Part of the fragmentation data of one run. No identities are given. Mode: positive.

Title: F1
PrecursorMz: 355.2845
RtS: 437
moz: [104.1056, 160.1172, 194.9068, 195.9027, 209.0870, 230.9309, 258.9074, 260.9128, 269.9262, 276.8893, 277.9236, 281.0211, 285.9199, 288.8856, 292.9085, 313.2113, 353.2357, 355.2836]
height: [22, 23, 31, 26, 26, 24, 29, 30, 32, 21, 24, 27, 22, 22, 27, 29, 23, 100]

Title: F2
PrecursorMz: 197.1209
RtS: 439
moz: [115.0586, 122.9450, 129.1133, 131.0074, 134.9489, 140.9587, 152.9564, 153.9672, 156.9639, 158.9739, 163.0518, 174.9743, 175.9707, 176.9826, 177.0107, 191.9506, 194.9151, 194.9901]
height: [21, 19, 20, 24, 24, 40, 19, 25, 64, 23, 23, 100, 40, 69, 29, 21, 19, 23]

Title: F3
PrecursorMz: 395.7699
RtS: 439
moz: [123.0399, 138.0905, 155.0086, 194.0824, 232.9647, 240.9172, 293.1839, 295.1876, 312.9120, 320.9652, 330.9008, 338.9065, 339.2244, 354.9060, 361.2063, 372.2778, 375.2289, 383.7542]
height: [65, 75, 75, 83, 74, 73, 67, 74, 81, 94, 100, 81, 94, 71, 79, 76, 75, 81]

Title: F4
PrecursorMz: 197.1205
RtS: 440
moz: [97.9905, 113.9937, 131.0017, 131.9533, 134.9379, 140.9616, 151.1477, 154.0784, 156.9625, 158.9707, 170.9665, 174.9487, 174.9723, 176.9805, 178.0077, 180.9592, 192.9805, 194.9873]
height: [22, 21, 22, 21, 20, 67, 25, 20, 78, 45, 52, 25, 100, 23, 19, 19, 21, 18]

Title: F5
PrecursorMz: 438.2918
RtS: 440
moz: [196.1033, 300.8599, 319.1956, 319.2205, 320.1920, 321.2085, 324.8885, 331.2313, 337.2035, 355.2181, 357.8590, 357.8854, 387.8666, 391.7763, 393.7998, 396.9855, 404.2552, 438.2906]
height: [15, 15, 19, 15, 23, 13, 14, 13, 23, 16, 14, 14, 18, 32, 14, 16, 15, 100]

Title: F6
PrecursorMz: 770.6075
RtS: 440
moz: [104.1077, 157.1294, 184.0754, 185.0796, 240.9203, 313.1091, 560.2273, 582.8404, 631.0726, 690.2012, 705.7063, 707.5314, 709.5178, 711.5143, 711.5528, 743.3900, 768.5945, 770.6185]
height: [9, 9, 100, 18, 8, 9, 9, 9, 9, 10, 11, 10, 20, 9, 8, 8, 20, 18]

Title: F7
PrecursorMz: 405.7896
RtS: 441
moz: [184.0699, 220.1065, 224.9217, 240.0284, 252.1346, 264.9013, 295.2006, 313.2009, 331.2191, 337.2054, 337.3897, 339.2205, 345.2518, 347.9220, 364.2651, 365.2710, 366.2544, 373.2636]
height: [100, 58, 54, 71, 54, 58, 64, 61, 70, 60, 53, 58, 54, 59, 52, 52, 52, 77]

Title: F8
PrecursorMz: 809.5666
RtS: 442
moz: [104.1097, 184.0753, 185.0833, 199.1248, 383.2397, 441.2420, 449.1701, 457.8372, 530.2789, 538.5326, 552.3290, 603.5448, 707.7644, 713.1540, 717.2309, 749.5244, 768.5713, 809.5722]
height: [24, 100, 21, 35, 22, 27, 26, 25, 24, 23, 38, 25, 29, 24, 26, 41, 25, 89]

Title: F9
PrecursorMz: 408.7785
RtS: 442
moz: [180.1596, 184.0739, 240.0284, 265.2772, 295.1982, 297.8985, 313.0106, 323.2870, 327.8835, 331.2210, 337.6639, 339.2176, 345.2049, 355.1947, 364.7667, 366.8755, 370.8788, 406.2905]
height: [42, 82, 75, 42, 100, 43, 42, 46, 44, 56, 41, 43, 51, 51, 48, 48, 54, 42]

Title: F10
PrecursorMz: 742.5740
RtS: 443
moz: [98.9820, 131.0837, 133.0874, 146.9825, 177.1140, 184.0741, 185.0752, 186.0735, 448.0910, 508.3832, 536.7744, 537.5401, 563.2556, 605.5603, 683.4992, 684.4938, 739.5098, 742.5709]
height: [7, 12, 12, 7, 7, 100, 7, 8, 7, 8, 7, 10, 7, 8, 20, 17, 8, 12]

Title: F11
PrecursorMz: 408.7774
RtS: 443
moz: [97.1020, 124.9970, 151.1526, 158.0213, 184.0773, 198.9760, 237.0836, 243.9260, 277.1609, 295.1889, 312.9225, 313.0105, 314.2238, 331.2129, 337.1960, 339.2179, 342.9174, 372.7387]
height: [35, 37, 37, 34, 48, 38, 36, 37, 36, 81, 47, 37, 34, 100, 39, 47, 42, 37]

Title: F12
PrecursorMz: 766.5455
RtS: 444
moz: [107.9686, 164.0127, 184.0752, 185.0921, 186.0763, 217.0816, 305.0966, 479.3289, 545.0039, 585.5004, 683.5301, 706.7905, 707.4751, 707.5131, 709.5165, 711.5339, 764.5544, 766.5523]
height: [19, 19, 100, 21, 29, 19, 19, 17, 15, 14, 16, 15, 15, 27, 60, 16, 16, 16]

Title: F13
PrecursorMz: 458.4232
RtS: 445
moz: [114.0915, 154.9417, 156.1392, 174.1507, 202.9994, 213.0365, 269.1453, 271.8522, 316.8603, 325.3088, 355.2547, 355.4311, 358.1716, 374.3504, 375.9000, 419.2480, 440.4146, 458.4207]
height: [16, 21, 53, 100, 17, 17, 19, 20, 19, 80, 19, 21, 16, 16, 16, 18, 17, 24]

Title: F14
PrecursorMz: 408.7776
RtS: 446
moz: [184.0723, 191.1133, 295.1968, 303.1826, 310.8804, 314.2018, 331.2293, 337.2069, 339.2289, 341.2426, 352.8954, 354.8819, 364.2575, 364.7591, 365.1545, 372.7579, 373.6576, 376.3168]
height: [48, 45, 78, 56, 45, 100, 58, 46, 64, 46, 73, 52, 67, 53, 53, 53, 48, 48]

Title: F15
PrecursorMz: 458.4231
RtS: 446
moz: [98.1008, 109.1048, 116.1114, 121.0611, 124.9992, 156.1393, 157.1388, 174.1506, 258.9203, 269.1616, 278.8965, 323.2226, 325.3129, 337.1740, 367.2034, 426.8794, 435.1176, 458.4277]
height: [18, 22, 23, 18, 18, 38, 18, 100, 26, 22, 18, 20, 29, 18, 19, 19, 27, 19]

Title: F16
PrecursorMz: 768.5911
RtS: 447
moz: [104.1077, 164.0085, 175.0356, 184.0742, 185.0813, 206.0534, 303.1876, 313.1584, 330.2700, 354.1415, 488.3952, 513.3899, 563.5854, 564.5600, 665.0552, 709.5081, 710.5191, 768.5963]
height: [8, 8, 9, 100, 9, 9, 9, 8, 8, 10, 8, 8, 15, 8, 8, 11, 17, 34]

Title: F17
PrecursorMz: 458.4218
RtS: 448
moz: [174.1476, 175.1495, 184.0702, 212.9349, 277.0781, 314.2194, 320.3807, 325.3125, 337.0315, 389.0237, 391.1660, 399.0773, 401.0849, 402.0773, 417.0908, 418.0882, 419.0794, 433.1252]
height: [100, 21, 22, 22, 23, 22, 25, 39, 23, 22, 21, 43, 35, 22, 45, 33, 28, 43]

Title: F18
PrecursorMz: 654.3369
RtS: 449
moz: [146.9782, 174.0312, 181.0235, 283.1268, 283.6897, 313.1270, 314.0149, 325.2222, 369.1872, 466.8364, 512.9661, 542.2122, 556.3478, 581.2485, 598.2747, 600.2861, 637.3165, 654.3349]
height: [21, 21, 26, 21, 22, 33, 23, 32, 69, 22, 22, 22, 21, 24, 32, 35, 36, 100]

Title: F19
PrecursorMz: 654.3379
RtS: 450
moz: [181.0262, 313.1395, 326.2351, 338.9121, 339.3043, 369.1853, 370.1906, 375.3021, 427.2290, 460.7759, 467.8130, 505.7302, 512.2181, 523.7866, 542.2102, 597.2123, 598.2730, 599.2665]
height: [98, 77, 48, 53, 48, 53, 61, 49, 48, 47, 47, 47, 48, 47, 78, 57, 100, 60]

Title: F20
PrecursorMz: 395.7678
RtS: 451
moz: [143.9968, 184.0751, 240.0654, 272.1476, 276.9622, 303.1848, 304.2073, 313.2031, 314.2018, 317.9168, 335.2582, 335.8779, 340.2224, 348.0222, 353.1385, 357.2193, 359.8874, 365.0442]
height: [36, 65, 34, 40, 52, 100, 35, 53, 38, 37, 34, 38, 38, 35, 41, 33, 36, 44]

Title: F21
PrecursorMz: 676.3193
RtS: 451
moz: [178.0183, 190.0610, 226.9500, 249.1068, 265.9713, 268.0656, 343.2271, 345.2432, 346.8870, 353.2769, 372.8694, 476.1794, 500.8057, 530.6364, 561.8489, 570.8145, 609.5266, 676.3226]
height: [20, 16, 16, 15, 20, 14, 22, 15, 19, 18, 23, 21, 16, 21, 16, 19, 18, 100]

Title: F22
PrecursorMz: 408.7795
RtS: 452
moz: [198.9620, 211.0340, 265.2789, 295.1937, 313.2086, 331.2165, 337.2069, 347.9034, 350.8683, 353.2696, 355.6509, 356.9297, 357.1441, 358.8423, 360.0497, 362.2585, 365.1621, 373.6614]
height: [46, 48, 54, 82, 73, 100, 50, 49, 48, 65, 51, 69, 54, 46, 51, 50, 47, 49]

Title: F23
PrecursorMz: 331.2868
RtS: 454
moz: [95.0828, 109.1042, 111.1117, 124.9992, 149.9780, 190.9730, 200.9488, 203.0193, 213.1382, 215.8899, 221.1382, 226.0125, 236.9059, 240.2668, 242.9231, 251.9101, 269.2008, 308.9149]
height: [55, 100, 53, 42, 50, 69, 51, 50, 60, 68, 45, 56, 51, 61, 45, 53, 43, 67]

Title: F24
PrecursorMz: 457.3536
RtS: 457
moz: [104.1097, 112.9926, 123.1186, 135.1178, 149.0144, 184.0727, 243.1340, 295.1972, 296.2023, 313.2064, 314.2052, 321.2259, 331.2188, 332.2239, 339.2218, 349.2334, 389.0041, 457.3545]
height: [2, 2, 3, 1, 2, 2, 2, 7, 2, 8, 3, 2, 11, 3, 3, 3, 2, 100]

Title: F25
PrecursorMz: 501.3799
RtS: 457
moz: [127.0861, 249.0974, 272.8671, 295.1884, 296.2006, 299.2052, 313.1956, 352.9291, 356.8432, 359.3138, 395.2545, 416.8362, 420.8236, 427.0234, 434.7486, 444.8194, 448.0109, 501.3753]
height: [10, 12, 12, 10, 11, 11, 10, 13, 10, 10, 10, 11, 11, 12, 12, 10, 9, 100]

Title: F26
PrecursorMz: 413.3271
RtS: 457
moz: [112.9899, 137.0261, 162.9513, 295.1960, 296.2040, 313.1373, 313.2082, 314.2103, 315.3494, 331.2180, 332.2212, 335.2206, 339.2261, 352.8749, 357.2290, 363.2466, 369.2198, 413.3258]
height: [6, 5, 4, 46, 8, 6, 52, 11, 5, 47, 9, 6, 5, 6, 5, 5, 4, 100]

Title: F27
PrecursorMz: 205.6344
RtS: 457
moz: [91.0568, 95.0848, 98.9740, 100.9915, 109.0986, 110.1049, 112.9922, 115.0202, 131.0029, 132.0034, 133.0047, 139.9702, 149.0129, 150.0170, 151.0181, 152.0495, 167.0184, 195.0681]
height: [15, 13, 10, 11, 8, 13, 63, 10, 100, 31, 9, 10, 63, 11, 9, 9, 9, 9]

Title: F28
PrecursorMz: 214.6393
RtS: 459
moz: [98.9760, 109.1025, 112.9929, 113.9980, 120.9298, 131.0019, 131.0245, 132.0013, 145.0878, 149.0127, 150.9643, 158.9283, 163.9909, 167.0251, 177.0663, 185.1625, 190.0391, 191.0363]
height: [23, 18, 23, 19, 29, 100, 27, 25, 24, 68, 5, 17, 25, 24, 20, 25, 14, 17]

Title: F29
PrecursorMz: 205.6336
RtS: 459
moz: [95.0853, 98.9750, 98.9939, 100.9898, 101.9944, 112.9910, 115.0544, 131.0018, 133.0414, 134.0373, 143.9968, 148.1144, 149.0125, 150.0145, 153.9647, 167.0228, 174.1284, 175.0593]
height: [27, 26, 8, 25, 9, 26, 8, 100, 11, 11, 12, 7, 48, 8, 9, 10, 9, 8]

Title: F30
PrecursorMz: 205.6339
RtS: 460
moz: [98.9732, 100.9959, 109.1048, 112.9898, 117.0698, 118.9963, 125.9846, 131.0021, 132.0079, 132.0836, 133.0024, 139.0956, 148.1120, 149.0153, 151.0096, 153.0048, 165.0094, 167.0224]
height: [30, 11, 13, 69, 13, 12, 10, 100, 10, 10, 22, 11, 13, 63, 13, 20, 15, 12]

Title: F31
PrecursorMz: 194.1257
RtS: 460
moz: [100.9859, 117.9370, 131.0026, 135.0299, 141.0246, 146.0796, 149.0071, 165.0222]
height: [48, 37, 100, 17, 34, 44, 44, 33]

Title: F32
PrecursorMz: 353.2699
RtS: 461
moz: [102.9696, 112.0278, 134.9998, 149.0143, 177.0319, 181.0476, 197.0129, 243.1247, 250.9383, 256.8971, 263.0678, 267.1606, 294.9088, 296.1991, 299.1846, 312.9155, 313.2108, 332.2549]
height: [48, 59, 45, 61, 42, 56, 42, 54, 49, 46, 54, 42, 75, 48, 43, 49, 100, 46]

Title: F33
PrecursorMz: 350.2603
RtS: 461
moz: [112.0274, 114.0287, 119.0875, 131.0000, 170.9574, 175.0409, 186.0084, 203.1327, 223.0468, 231.1547, 269.9294, 275.8471, 295.2007, 295.6768, 313.2067, 314.2740, 330.3785, 331.2160]
height: [79, 54, 44, 86, 46, 51, 48, 48, 65, 43, 51, 54, 62, 50, 71, 42, 43, 100]

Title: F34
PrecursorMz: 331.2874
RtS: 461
moz: [95.0858, 96.0888, 97.0981, 107.0853, 110.1049, 123.1194, 142.1637, 146.1012, 149.1334, 162.9476, 163.1509, 167.0172, 168.9518, 177.0266, 196.1033, 203.1554, 257.2513, 299.9045]
height: [100, 57, 69, 44, 40, 74, 42, 48, 41, 40, 44, 44, 55, 51, 47, 63, 56, 47]

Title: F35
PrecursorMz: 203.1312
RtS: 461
moz: [95.0828, 111.0278, 112.9922, 119.0028, 131.0021, 135.0021, 140.9183, 140.9608, 147.0699, 148.1120, 149.0132, 160.9668, 161.0251, 162.1306, 173.9315, 176.9816, 177.9891, 180.0127]
height: [41, 56, 58, 47, 100, 36, 30, 48, 30, 34, 37, 43, 36, 34, 38, 31, 45, 36]

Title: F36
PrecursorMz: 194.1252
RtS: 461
moz: [97.9885, 98.9800, 109.0882, 113.9427, 116.9320, 119.0006, 120.0843, 124.1107, 128.0256, 130.8354, 131.0041, 133.0254, 135.0507, 136.9422, 149.0144, 153.0278, 170.9678]
height: [40, 35, 33, 37, 38, 31, 40, 43, 36, 27, 100, 35, 39, 32, 60, 22, 43]

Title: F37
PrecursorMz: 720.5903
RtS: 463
moz: [124.9992, 145.9978, 184.0744, 185.0793, 267.2711, 297.1227, 332.6832, 359.2345, 363.1872, 370.8775, 428.2621, 431.2947, 481.3309, 577.5720, 611.6953, 617.6904, 641.8018, 720.5983]
height: [4, 6, 100, 18, 5, 5, 5, 6, 6, 4, 8, 4, 4, 4, 4, 5, 5, 16]

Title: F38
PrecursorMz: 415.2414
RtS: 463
moz: [119.0841, 162.9411, 180.9565, 228.9813, 283.1737, 295.1984, 296.1903, 300.8875, 313.2087, 314.2059, 317.1402, 321.2105, 329.1714, 331.2192, 339.2255, 340.2252, 361.2289, 413.3309]
height: [26, 23, 34, 23, 24, 34, 27, 34, 95, 41, 23, 35, 24, 46, 100, 33, 23, 73]

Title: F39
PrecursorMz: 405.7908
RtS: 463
moz: [184.0725, 239.0673, 240.0284, 278.8866, 292.9011, 295.1933, 310.9120, 319.1962, 321.2129, 331.2241, 337.2136, 339.2198, 340.2265, 347.1910, 360.9075, 361.1987, 365.2496, 368.2224]
height: [51, 38, 33, 36, 55, 100, 35, 38, 76, 37, 33, 84, 34, 33, 45, 38, 44, 36]

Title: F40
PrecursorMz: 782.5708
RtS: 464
moz: [135.0044, 146.9831, 184.0746, 366.1516, 378.4045, 446.3275, 451.3069, 469.3165, 577.5341, 598.4873, 599.5037, 600.4991, 672.9155, 723.4968, 724.4948, 724.6338, 725.5054, 782.5676]
height: [10, 41, 42, 10, 10, 10, 10, 11, 10, 10, 26, 14, 10, 60, 43, 10, 12, 100]

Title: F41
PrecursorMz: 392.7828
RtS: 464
moz: [97.1071, 149.0232, 295.1938, 300.0803, 310.9225, 331.2086, 339.2247, 343.1909, 344.2032, 345.2040, 347.1818, 349.7061, 351.2001, 360.2990, 371.7672, 372.2317, 381.2787, 391.2211]
height: [45, 44, 38, 33, 32, 42, 100, 49, 84, 71, 29, 31, 38, 30, 30, 30, 35, 30]

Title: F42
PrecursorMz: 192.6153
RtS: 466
moz: [93.0714, 104.0670, 105.0733, 107.0853, 124.9938, 127.0098, 127.0434, 134.0096, 137.0543, 139.0064, 150.1291, 160.0845, 161.1059, 163.0061, 175.0262, 178.0210, 179.0474, 190.0500]
height: [56, 55, 69, 100, 69, 59, 68, 68, 55, 75, 57, 56, 60, 55, 62, 57, 69, 89]

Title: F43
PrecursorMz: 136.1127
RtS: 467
moz: [105.0479, 106.0652, 108.0865, 120.0804, 121.0086, 121.0896, 122.0916, 134.0951, 136.1114]
height: [14, 68, 38, 37, 15, 99, 49, 70, 100]

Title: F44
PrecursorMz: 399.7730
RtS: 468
moz: [91.0568, 122.0595, 153.1287, 184.0727, 219.1067, 291.8700, 313.2068, 321.2111, 322.2170, 331.2234, 332.2245, 337.2059, 339.2221, 340.2230, 344.2086, 357.2326, 357.7348, 366.8755]
height: [21, 21, 21, 30, 23, 22, 44, 71, 38, 22, 30, 23, 100, 29, 21, 43, 23, 24]

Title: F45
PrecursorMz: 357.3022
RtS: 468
moz: [91.0606, 93.0753, 95.0867, 97.1079, 107.0882, 109.0986, 121.1005, 143.1407, 149.1335, 196.9180, 223.1047, 247.2444, 255.1202, 264.2657, 272.1049, 321.2161, 337.2063, 339.2263]
height: [36, 32, 43, 40, 68, 45, 72, 40, 78, 32, 34, 38, 43, 35, 38, 39, 100, 45]

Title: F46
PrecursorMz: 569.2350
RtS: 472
moz: [272.1936, 295.9403, 322.9042, 343.1976, 346.2276, 427.0110, 445.3741, 452.1783, 464.3405, 490.2442, 493.1524, 505.3484, 507.3195, 510.7688, 525.3392, 526.3325, 539.2348, 569.2371]
height: [8, 6, 8, 6, 7, 7, 7, 7, 6, 6, 7, 6, 6, 6, 10, 9, 7, 100]

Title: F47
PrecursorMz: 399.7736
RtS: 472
moz: [104.1097, 184.1375, 295.1974, 299.2018, 313.2063, 321.2151, 322.2230, 331.2130, 332.2209, 337.2127, 339.0770, 339.2232, 340.2232, 357.2338, 377.6615, 379.7762, 380.2573, 382.2352]
height: [21, 20, 49, 19, 28, 100, 19, 45, 26, 23, 21, 69, 42, 34, 23, 20, 19, 19]

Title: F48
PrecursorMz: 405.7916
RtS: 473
moz: [97.1040, 98.1048, 148.0224, 184.0750, 277.1512, 295.0132, 310.3613, 313.2095, 319.1902, 321.2085, 337.2066, 339.2233, 342.8990, 357.2242, 360.2688, 366.8869, 376.2705, 404.2152]
height: [22, 21, 25, 100, 22, 22, 22, 62, 32, 22, 42, 71, 27, 22, 22, 24, 24, 24]

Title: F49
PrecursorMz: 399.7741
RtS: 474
moz: [99.1186, 219.0625, 242.0646, 272.2527, 286.3003, 295.1962, 313.2031, 321.2149, 322.2202, 330.8742, 331.2118, 332.2320, 339.2220, 340.2301, 347.9888, 357.2375, 379.2761, 386.0031]
height: [17, 21, 17, 18, 18, 29, 47, 65, 30, 17, 50, 27, 100, 39, 22, 23, 18, 19]

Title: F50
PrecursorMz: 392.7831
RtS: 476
moz: [162.9527, 180.9582, 184.0781, 253.1437, 295.1983, 306.2344, 313.2007, 321.2092, 321.9179, 322.2072, 330.8960, 331.2195, 336.8927, 339.2229, 340.2267, 348.7763, 357.2268, 381.1606]
height: [46, 54, 44, 45, 76, 44, 62, 50, 53, 47, 57, 63, 43, 100, 44, 44, 55, 44]

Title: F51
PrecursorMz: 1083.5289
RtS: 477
moz: [365.1431, 479.3463, 551.6354, 552.4351, 553.2590, 649.7623, 693.3314, 723.3145, 731.2687, 756.5740, 782.6049, 797.6194, 854.6479, 917.1075, 980.6100, 993.5970, 1031.6892, 1081.4653]
height: [29, 24, 25, 27, 100, 35, 25, 27, 27, 32, 31, 23, 25, 24, 27, 22, 29, 22]

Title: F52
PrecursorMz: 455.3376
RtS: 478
moz: [112.9993, 139.0111, 163.0213, 181.0342, 195.9611, 198.9788, 283.1168, 292.9045, 301.7097, 312.8275, 312.8987, 331.2223, 332.2259, 339.2278, 419.2533, 436.2105, 436.4890, 455.3412]
height: [8, 9, 10, 9, 8, 9, 9, 8, 12, 9, 9, 10, 9, 12, 9, 9, 9, 100]

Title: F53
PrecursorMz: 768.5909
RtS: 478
moz: [125.0014, 146.9836, 164.0080, 184.0756, 185.0802, 188.0770, 339.2912, 536.7329, 563.5544, 585.3560, 625.5147, 627.5400, 629.5236, 665.7072, 674.1034, 709.5193, 710.5253, 768.5945]
height: [15, 16, 15, 100, 12, 9, 13, 9, 9, 9, 8, 9, 9, 8, 9, 31, 14, 39]

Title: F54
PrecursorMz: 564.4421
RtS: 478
moz: [104.1086, 105.1112, 111.1201, 125.0001, 135.0021, 142.0238, 184.0743, 199.0434, 226.9550, 236.2294, 240.0993, 282.1498, 347.1095, 398.8513, 434.8067, 557.3152, 562.3538, 564.4399]
height: [100, 23, 28, 53, 24, 24, 83, 29, 24, 26, 45, 27, 23, 29, 25, 32, 26, 87]

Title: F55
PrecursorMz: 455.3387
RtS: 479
moz: [136.9259, 147.1085, 181.0208, 209.0841, 238.9996, 249.0502, 253.1437, 260.9385, 289.8979, 316.3893, 321.2135, 331.2182, 343.1829, 365.8622, 370.8354, 380.9095, 407.7962, 455.3384]
height: [29, 29, 29, 31, 33, 35, 33, 33, 25, 40, 32, 29, 44, 34, 26, 31, 33, 100]

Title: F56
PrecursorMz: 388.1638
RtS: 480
moz: [106.0744, 131.0837, 147.1194, 148.1228, 159.1265, 161.1349, 181.0288, 189.1621, 242.9324, 307.1964, 319.1885, 325.2115, 331.2188, 338.2529, 356.1368, 365.1510, 365.6541, 368.2567]
height: [12, 10, 100, 22, 12, 38, 12, 10, 14, 11, 10, 9, 12, 13, 12, 10, 29, 9]

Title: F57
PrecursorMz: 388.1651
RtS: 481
moz: [131.0905, 133.1034, 147.1172, 148.1217, 175.1488, 189.1722, 200.9545, 262.0681, 295.1983, 313.1796, 319.1885, 345.2133, 356.1412, 365.1509, 368.1498, 371.2647, 376.6547, 385.3114]
height: [29, 14, 100, 25, 17, 16, 13, 14, 13, 16, 15, 14, 15, 21, 15, 15, 25, 14]

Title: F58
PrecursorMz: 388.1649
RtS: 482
moz: [95.0867, 133.1057, 147.1187, 148.1199, 161.1324, 162.1357, 232.9313, 263.1518, 279.1093, 296.1966, 297.2634, 336.2683, 345.2173, 347.1503, 363.2169, 365.1520, 367.6536, 368.6770]
height: [16, 18, 100, 15, 15, 17, 16, 16, 17, 15, 15, 20, 40, 17, 18, 32, 18, 20]

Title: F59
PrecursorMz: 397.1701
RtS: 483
moz: [123.1084, 133.1011, 147.1179, 149.1334, 163.0112, 171.0250, 189.1667, 290.8983, 321.2086, 331.2247, 338.1468, 339.2194, 356.1464, 365.1520, 367.6549, 374.1453, 374.6547, 387.7769]
height: [25, 64, 45, 27, 28, 25, 41, 29, 56, 52, 27, 84, 39, 100, 28, 28, 26, 25]

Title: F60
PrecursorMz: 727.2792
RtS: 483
moz: [97.1001, 109.1027, 161.1514, 179.1593, 337.2801, 362.2888, 392.2863, 392.3241, 406.2905, 478.3193, 491.3596, 559.7657, 588.5328, 659.2900, 660.2918, 661.2910, 661.3058, 668.5365]
height: [6, 6, 6, 6, 23, 8, 7, 8, 7, 6, 8, 6, 6, 100, 28, 8, 9, 6]

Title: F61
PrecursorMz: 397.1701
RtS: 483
moz: [146.9830, 147.1176, 162.9476, 181.0181, 251.0518, 253.0582, 258.8754, 262.0617, 262.9258, 271.0715, 313.2080, 322.2168, 331.2146, 337.2023, 338.2603, 339.2261, 357.2264, 365.1391]
height: [35, 92, 36, 33, 32, 32, 38, 39, 34, 34, 100, 51, 88, 36, 33, 88, 59, 41]

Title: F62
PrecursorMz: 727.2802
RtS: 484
moz: [135.1132, 184.0732, 189.1676, 263.2357, 317.9168, 337.2743, 338.2812, 339.1686, 339.2859, 392.3107, 405.1640, 456.2076, 582.2352, 589.5816, 591.2693, 659.2957, 660.2999, 661.3036]
height: [18, 20, 20, 18, 18, 100, 37, 26, 87, 38, 23, 19, 19, 23, 18, 79, 31, 40]

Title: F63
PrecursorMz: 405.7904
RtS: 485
moz: [120.0865, 124.9947, 210.0954, 268.0689, 284.6895, 295.1986, 313.2116, 319.1880, 321.2080, 323.2476, 331.2162, 337.2057, 339.2213, 357.2268, 362.2055, 363.2289, 383.0505, 385.8937]
height: [34, 33, 40, 41, 39, 44, 62, 39, 51, 51, 49, 84, 100, 37, 33, 45, 34, 35]

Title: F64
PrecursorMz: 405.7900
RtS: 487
moz: [121.0874, 144.0804, 184.0753, 198.9620, 206.9027, 276.1943, 281.9961, 292.9025, 296.2691, 313.2036, 331.2186, 339.2260, 340.2324, 342.2618, 364.1360, 364.2657, 385.3310, 386.3385]
height: [41, 39, 60, 35, 34, 36, 30, 36, 32, 42, 55, 100, 36, 35, 33, 33, 89, 61]

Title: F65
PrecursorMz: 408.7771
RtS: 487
moz: [104.1077, 184.0685, 188.0061, 236.0765, 242.9169, 274.1606, 295.2036, 300.9013, 313.2092, 323.2282, 331.2223, 332.2259, 335.1647, 339.2273, 350.2311, 357.2284, 395.1081, 403.3074]
height: [26, 30, 28, 30, 32, 39, 41, 33, 35, 32, 100, 28, 26, 68, 28, 30, 29, 28]

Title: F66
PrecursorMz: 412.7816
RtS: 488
moz: [223.0899, 278.1426, 289.2916, 295.1876, 316.9347, 321.2087, 322.2186, 331.0553, 331.2119, 339.2203, 339.7516, 340.2268, 343.1931, 357.2384, 372.2816, 378.0793, 380.2845, 392.7867]
height: [50, 32, 33, 31, 37, 100, 39, 30, 69, 85, 41, 50, 35, 49, 34, 39, 31, 56]

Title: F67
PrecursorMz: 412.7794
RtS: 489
moz: [140.9620, 278.9032, 282.1766, 292.1352, 295.1927, 304.2143, 314.8830, 321.2130, 330.0313, 332.1062, 336.8598, 339.2211, 350.8646, 358.2507, 362.0275, 362.1979, 392.7830, 408.3229]
height: [29, 29, 27, 32, 26, 25, 25, 57, 29, 27, 25, 100, 25, 27, 31, 27, 28, 27]

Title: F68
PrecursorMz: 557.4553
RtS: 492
moz: [140.9608, 296.6974, 301.0015, 301.2124, 302.2143, 304.3045, 319.2215, 320.9117, 321.2100, 339.2235, 426.8399, 427.3031, 431.3691, 438.3121, 475.2592, 492.3837, 516.3569, 555.3718]
height: [6, 5, 5, 100, 17, 6, 10, 5, 5, 9, 7, 6, 5, 6, 6, 11, 5, 5]

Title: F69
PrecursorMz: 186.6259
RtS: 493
moz: [97.9894, 98.9602, 116.9492, 119.0158, 120.9276, 127.0008, 134.0964, 143.9950, 149.1188, 162.0825, 171.1057, 172.1016, 174.9777]
height: [50, 54, 32, 37, 5, 43, 62, 100, 40, 51, 50, 50, 50]

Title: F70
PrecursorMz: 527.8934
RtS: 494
moz: [131.0427, 193.0828, 249.1602, 250.1894, 313.2042, 339.2304, 340.2948, 341.2296, 379.7840, 400.2795, 431.8239, 441.5347, 449.2249, 478.3348, 479.3356, 504.3616, 515.3263, 525.8428]
height: [23, 20, 22, 25, 32, 100, 20, 25, 21, 23, 20, 20, 22, 55, 22, 28, 20, 22]

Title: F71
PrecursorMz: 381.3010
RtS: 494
moz: [103.0241, 107.9665, 112.0289, 112.9909, 113.0289, 131.0036, 149.0161, 193.0893, 225.0501, 240.0191, 250.8595, 313.2046, 325.2366, 332.2187, 334.2131, 341.2390, 342.2354, 377.2672]
height: [35, 28, 100, 35, 29, 55, 44, 29, 50, 29, 32, 47, 29, 32, 31, 42, 44, 27]

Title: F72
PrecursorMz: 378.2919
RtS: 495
moz: [109.1001, 112.0281, 121.0340, 131.0029, 149.0118, 223.0512, 224.0546, 225.0544, 226.1532, 241.0583, 245.1610, 246.1661, 323.2262, 341.2372, 341.3049, 342.2416, 359.2460, 360.2563]
height: [6, 100, 12, 13, 5, 41, 6, 5, 6, 5, 72, 5, 12, 28, 6, 10, 22, 6]

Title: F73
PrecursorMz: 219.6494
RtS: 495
moz: [98.9759, 100.9929, 109.1016, 112.9921, 122.9914, 131.0029, 133.0116, 134.9443, 149.0126, 149.1432, 150.0121, 150.0365, 156.0551, 163.1382, 164.9199, 167.0249, 172.0338, 195.0151]
height: [18, 12, 12, 34, 12, 100, 9, 12, 37, 7, 8, 4, 13, 11, 8, 9, 12, 10]

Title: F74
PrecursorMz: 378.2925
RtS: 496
moz: [103.0241, 112.0283, 113.0291, 121.0333, 131.0022, 208.2533, 223.0502, 245.1604, 246.1633, 249.2576, 267.2708, 323.2260, 341.2376, 341.3081, 357.2268, 359.2518, 378.2881, 378.2975]
height: [3, 100, 6, 8, 11, 4, 44, 74, 5, 3, 4, 12, 24, 4, 3, 13, 7, 6]

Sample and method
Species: Homo sapiens
Acquired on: maXis
Preparation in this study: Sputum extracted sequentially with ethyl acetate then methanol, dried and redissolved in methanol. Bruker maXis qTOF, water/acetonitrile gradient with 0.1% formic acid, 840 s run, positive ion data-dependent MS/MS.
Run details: method: Bruker maXis qTOF, positive mode, LC-MS/MS; material: sputum; clinical group: cystic fibrosis; extract: ethyl acetate then methanol
Title: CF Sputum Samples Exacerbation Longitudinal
